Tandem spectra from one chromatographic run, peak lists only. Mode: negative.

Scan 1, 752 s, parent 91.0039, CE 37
{"data": [[86.4005, 69], [77.4710, 69], [77.1492, 75], [72.4047, 100], [71.6301, 70], [68.6866, 74], [50.4662, 65]]}

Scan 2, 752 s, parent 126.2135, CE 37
{"data": [[126.2171, 100], [101.6743, 48], [61.6882, 42], [58.2941, 38]]}

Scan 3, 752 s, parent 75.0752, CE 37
{"data": [[72.9933, 100]]}

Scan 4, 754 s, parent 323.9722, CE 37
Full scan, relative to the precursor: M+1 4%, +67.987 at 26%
{"data": [[196.2086, 3], [178.1620, 3], [177.0707, 3], [126.9053, 100], [83.1065, 2], [67.0399, 2]]}

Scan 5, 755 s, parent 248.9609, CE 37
{"data": [[126.9054, 11], [112.9861, 4], [98.9493, 100]]}

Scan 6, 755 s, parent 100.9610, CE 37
{"data": [[84.9515, 100]]}

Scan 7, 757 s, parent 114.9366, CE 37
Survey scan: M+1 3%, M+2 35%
{"data": [[114.9365, 100], [94.7830, 1], [90.2695, 1], [71.9713, 3], [71.9678, 2], [60.7537, 1], [55.5624, 1], [54.6424, 1]]}

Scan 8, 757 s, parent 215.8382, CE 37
{"data": [[215.8382, 100], [189.9598, 2], [187.1505, 2], [184.9005, 2], [142.0596, 2], [126.9052, 51]]}

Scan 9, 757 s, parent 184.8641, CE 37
{"data": [[184.8641, 55], [128.1363, 2], [126.9053, 100], [126.1915, 2]]}

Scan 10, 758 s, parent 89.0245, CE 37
{"data": [[72.4149, 100], [69.1387, 75], [66.9053, 83], [50.7964, 83]]}

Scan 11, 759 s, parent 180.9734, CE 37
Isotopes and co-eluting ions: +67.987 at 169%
{"data": [[155.5800, 19], [138.5050, 23], [133.5536, 22], [112.9859, 100], [86.0071, 20], [75.7272, 22], [62.5636, 19]]}

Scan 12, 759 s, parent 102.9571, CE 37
{"data": [[71.0364, 35], [59.0139, 100], [53.8994, 5]]}

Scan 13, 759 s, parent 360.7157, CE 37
{"data": [[360.7161, 100], [134.0476, 42], [126.9053, 91]]}

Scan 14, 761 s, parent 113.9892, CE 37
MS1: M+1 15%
{"data": [[85.7296, 49], [78.8674, 44], [71.8391, 100], [54.0292, 45]]}

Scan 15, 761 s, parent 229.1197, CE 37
{"data": [[154.0723, 93], [107.9793, 100], [57.0587, 93], [50.0568, 91]]}

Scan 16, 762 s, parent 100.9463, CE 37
{"data": [[100.9462, 100], [84.9513, 4]]}

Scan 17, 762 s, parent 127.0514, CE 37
{"data": [[127.0483, 1], [126.9053, 100]]}

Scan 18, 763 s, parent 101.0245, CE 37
{"data": [[84.9513, 100]]}

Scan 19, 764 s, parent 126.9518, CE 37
{"data": [[127.0480, 1], [126.9053, 100]]}

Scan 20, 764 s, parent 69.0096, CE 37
{"data": [[69.0097, 100], [68.9959, 35]]}

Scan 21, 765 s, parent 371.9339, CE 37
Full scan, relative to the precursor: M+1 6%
{"data": [[126.9052, 100]]}

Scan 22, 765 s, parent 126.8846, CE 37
{"data": [[126.9052, 100]]}

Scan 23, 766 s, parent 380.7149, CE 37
{"data": [[380.7156, 16], [126.9053, 100]]}

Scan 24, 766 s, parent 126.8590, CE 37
{"data": [[127.0515, 1], [126.9052, 100]]}

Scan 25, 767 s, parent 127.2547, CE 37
{"data": [[126.9053, 100]]}

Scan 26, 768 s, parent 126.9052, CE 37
{"data": [[126.9053, 100]]}

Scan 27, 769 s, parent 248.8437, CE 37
{"data": [[248.8440, 17], [126.9053, 11], [112.9860, 5], [98.9493, 100]]}

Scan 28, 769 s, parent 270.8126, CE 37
{"data": [[270.8134, 3], [126.9054, 100]]}

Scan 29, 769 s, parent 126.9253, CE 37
{"data": [[127.0499, 1], [126.9053, 100]]}

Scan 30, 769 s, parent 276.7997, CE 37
{"data": [[276.7999, 76], [126.9053, 100]]}

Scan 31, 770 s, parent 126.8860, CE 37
{"data": [[127.0492, 1], [126.9054, 100]]}

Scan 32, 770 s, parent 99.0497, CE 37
{"data": [[82.9543, 100]]}

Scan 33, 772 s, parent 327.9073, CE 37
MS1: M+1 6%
{"data": [[254.8163, 1], [126.9053, 100]]}

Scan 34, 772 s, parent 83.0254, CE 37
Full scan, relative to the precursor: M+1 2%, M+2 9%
{"data": [[83.0253, 100], [65.9468, 4]]}

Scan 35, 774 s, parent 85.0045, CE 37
{"data": [[85.0046, 100], [83.2346, 24], [76.0766, 24], [72.3555, 50], [71.6328, 22], [50.5200, 22]]}

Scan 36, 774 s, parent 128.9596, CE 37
{"data": [[109.7099, 89], [93.9785, 99], [80.3820, 93], [78.0965, 100]]}

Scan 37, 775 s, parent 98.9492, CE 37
{"data": [[98.9493, 100], [82.9544, 4]]}

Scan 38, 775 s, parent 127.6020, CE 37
{"data": [[54.0305, 100]]}

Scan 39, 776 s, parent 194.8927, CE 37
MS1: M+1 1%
{"data": [[194.8928, 3], [126.9052, 100]]}

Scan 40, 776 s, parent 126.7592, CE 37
{"data": [[127.0497, 1], [126.9053, 100]]}

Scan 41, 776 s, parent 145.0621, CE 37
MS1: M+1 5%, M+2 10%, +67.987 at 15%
{"data": [[142.0997, 58], [127.0514, 100]]}

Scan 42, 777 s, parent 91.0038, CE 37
{"data": [[68.0283, 100], [60.9365, 84]]}

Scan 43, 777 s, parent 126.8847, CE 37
{"data": [[127.0517, 1], [126.9054, 100]]}

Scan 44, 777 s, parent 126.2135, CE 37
{"data": [[126.2098, 100], [78.2288, 54], [57.7306, 53]]}

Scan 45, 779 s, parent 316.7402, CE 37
{"data": [[316.7402, 100], [126.9053, 21], [112.9858, 9], [74.9795, 2], [71.8806, 6], [63.0215, 1]]}

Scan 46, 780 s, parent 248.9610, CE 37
{"data": [[126.9054, 11], [112.9864, 3], [98.9493, 100]]}

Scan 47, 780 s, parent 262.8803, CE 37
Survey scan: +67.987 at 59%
{"data": [[194.8935, 19], [158.8916, 8], [148.6138, 7], [142.4011, 8], [137.2415, 8], [126.9053, 100], [97.7636, 8], [56.8293, 6]]}

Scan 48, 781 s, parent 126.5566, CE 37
{"data": [[127.0515, 1], [126.9054, 100]]}

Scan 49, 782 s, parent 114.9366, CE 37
{"data": [[114.9366, 100], [100.5423, 2], [100.4803, 2], [81.7416, 2], [71.9715, 5], [59.9778, 2]]}

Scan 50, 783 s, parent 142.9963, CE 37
{"data": [[134.0400, 9], [120.2439, 9], [93.5468, 8], [75.0088, 100]]}

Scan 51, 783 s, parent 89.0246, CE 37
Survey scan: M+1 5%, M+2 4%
{"data": [[89.0245, 100], [87.3566, 49], [84.0984, 41], [71.9507, 82], [66.6955, 43]]}

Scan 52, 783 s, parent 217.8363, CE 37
{"data": [[217.8363, 100], [150.9344, 5], [126.9052, 53], [69.9883, 3]]}

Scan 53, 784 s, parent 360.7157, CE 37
{"data": [[360.7162, 100], [176.1808, 6], [134.0474, 24], [126.9053, 83]]}

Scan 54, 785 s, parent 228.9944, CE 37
{"data": [[114.3396, 60], [85.0294, 100], [77.5724, 73], [67.1980, 57], [60.3137, 57]]}

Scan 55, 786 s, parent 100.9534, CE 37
{"data": [[84.9514, 100]]}

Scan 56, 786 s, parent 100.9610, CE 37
{"data": [[84.9514, 100]]}

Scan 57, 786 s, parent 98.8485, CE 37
{"data": [[82.9544, 100]]}

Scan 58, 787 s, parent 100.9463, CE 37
{"data": [[100.9464, 100], [84.9514, 5]]}

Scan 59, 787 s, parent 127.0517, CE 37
{"data": [[127.0494, 1], [126.9052, 100]]}

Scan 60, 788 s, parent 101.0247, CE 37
{"data": [[84.9514, 100]]}

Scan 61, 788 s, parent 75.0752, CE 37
{"data": [[75.0742, 8], [72.9932, 100]]}

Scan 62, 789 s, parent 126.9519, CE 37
{"data": [[126.9053, 100]]}

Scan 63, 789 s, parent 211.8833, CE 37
{"data": [[211.8833, 8], [174.1958, 4], [126.9053, 100], [86.9753, 3], [67.9020, 3], [61.9885, 4], [50.9262, 3]]}

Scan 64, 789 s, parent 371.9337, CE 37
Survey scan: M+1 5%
{"data": [[126.9053, 100]]}

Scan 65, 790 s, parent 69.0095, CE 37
{"data": [[69.0095, 100], [58.4536, 46]]}

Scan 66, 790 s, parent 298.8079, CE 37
{"data": [[140.7916, 48], [126.9056, 100], [109.5436, 48], [108.3580, 47], [95.8074, 47], [58.6322, 46], [56.0215, 49], [53.7139, 57], [53.2371, 45]]}

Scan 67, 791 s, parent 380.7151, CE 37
{"data": [[380.7158, 13], [126.9054, 100]]}

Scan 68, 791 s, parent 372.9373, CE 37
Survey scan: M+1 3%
{"data": [[126.9053, 100], [72.4008, 1]]}

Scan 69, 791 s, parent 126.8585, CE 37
{"data": [[127.0496, 1], [126.9053, 100]]}

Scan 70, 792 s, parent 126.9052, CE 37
{"data": [[126.9053, 100]]}

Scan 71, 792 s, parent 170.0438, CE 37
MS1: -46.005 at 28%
{"data": [[102.0564, 100], [75.8188, 5], [70.6162, 5], [56.9690, 5]]}

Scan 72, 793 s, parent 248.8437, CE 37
{"data": [[248.8438, 13], [126.9055, 10], [112.9859, 5], [98.9493, 100], [71.0982, 4]]}

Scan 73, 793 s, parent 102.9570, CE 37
{"data": [[97.0022, 4], [69.0309, 3], [59.0138, 100]]}

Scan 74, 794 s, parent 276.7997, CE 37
{"data": [[276.8000, 77], [126.9054, 100]]}

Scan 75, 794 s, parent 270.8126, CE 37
{"data": [[270.8140, 2], [126.9053, 100]]}

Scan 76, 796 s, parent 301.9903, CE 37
{"data": [[269.4386, 14], [187.1650, 15], [169.2566, 16], [126.9055, 100], [103.4653, 13], [72.3968, 28], [67.5143, 15]]}

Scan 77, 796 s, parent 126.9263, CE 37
{"data": [[126.9053, 100]]}

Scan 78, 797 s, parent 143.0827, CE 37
{"data": [[78.0754, 9], [75.0088, 100], [71.7682, 9], [67.5958, 9], [57.5351, 9]]}

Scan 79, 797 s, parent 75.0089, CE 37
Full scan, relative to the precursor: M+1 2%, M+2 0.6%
{"data": [[75.0089, 100], [72.9933, 7]]}

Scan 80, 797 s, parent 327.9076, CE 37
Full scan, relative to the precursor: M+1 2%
{"data": [[254.8189, 1], [126.9053, 100]]}

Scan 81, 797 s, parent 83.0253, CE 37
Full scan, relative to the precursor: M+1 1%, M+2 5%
{"data": [[83.0253, 100], [70.0585, 6], [66.3134, 5]]}

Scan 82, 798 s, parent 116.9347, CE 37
{"data": [[116.9350, 100], [73.0295, 30]]}

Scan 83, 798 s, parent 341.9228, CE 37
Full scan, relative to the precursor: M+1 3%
{"data": [[234.3150, 3], [180.7556, 3], [154.3337, 2], [131.8900, 3], [126.9053, 100], [96.6329, 3], [73.5675, 3], [70.6962, 4], [70.6920, 22], [50.6913, 3]]}

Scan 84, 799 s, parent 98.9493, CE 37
{"data": [[98.9493, 100], [82.9544, 4]]}

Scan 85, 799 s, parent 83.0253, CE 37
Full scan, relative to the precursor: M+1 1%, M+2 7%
{"data": [[79.4527, 66], [73.0616, 100], [63.8631, 69], [59.1358, 74]]}

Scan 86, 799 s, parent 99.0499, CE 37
{"data": [[99.0481, 15], [82.9544, 100]]}

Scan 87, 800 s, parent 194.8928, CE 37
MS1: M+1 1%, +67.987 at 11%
{"data": [[194.8929, 3], [126.9053, 100]]}

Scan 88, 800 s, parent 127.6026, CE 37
{"data": [[105.1098, 100], [69.7088, 98], [63.2951, 94]]}

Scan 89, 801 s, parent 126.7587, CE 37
{"data": [[126.9053, 100]]}

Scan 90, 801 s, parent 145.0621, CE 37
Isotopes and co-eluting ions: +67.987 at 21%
{"data": [[145.0622, 95], [127.0514, 95], [98.6865, 65], [82.5398, 64], [72.3995, 100], [65.2004, 63], [56.2075, 67]]}

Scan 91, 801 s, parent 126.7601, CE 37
{"data": [[127.0488, 1], [126.9053, 100]]}

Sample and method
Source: Mus musculus
Acquired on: Thermo Q Exactive Plus Orbitrap
Treatment: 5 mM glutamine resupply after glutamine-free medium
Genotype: GLS2 knockout
Material: primary hepatocytes
Time: 60 min after glutamine
Run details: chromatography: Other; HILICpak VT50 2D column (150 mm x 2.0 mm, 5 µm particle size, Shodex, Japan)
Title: GLS2KO vs WT mouse hepatocytes
Repository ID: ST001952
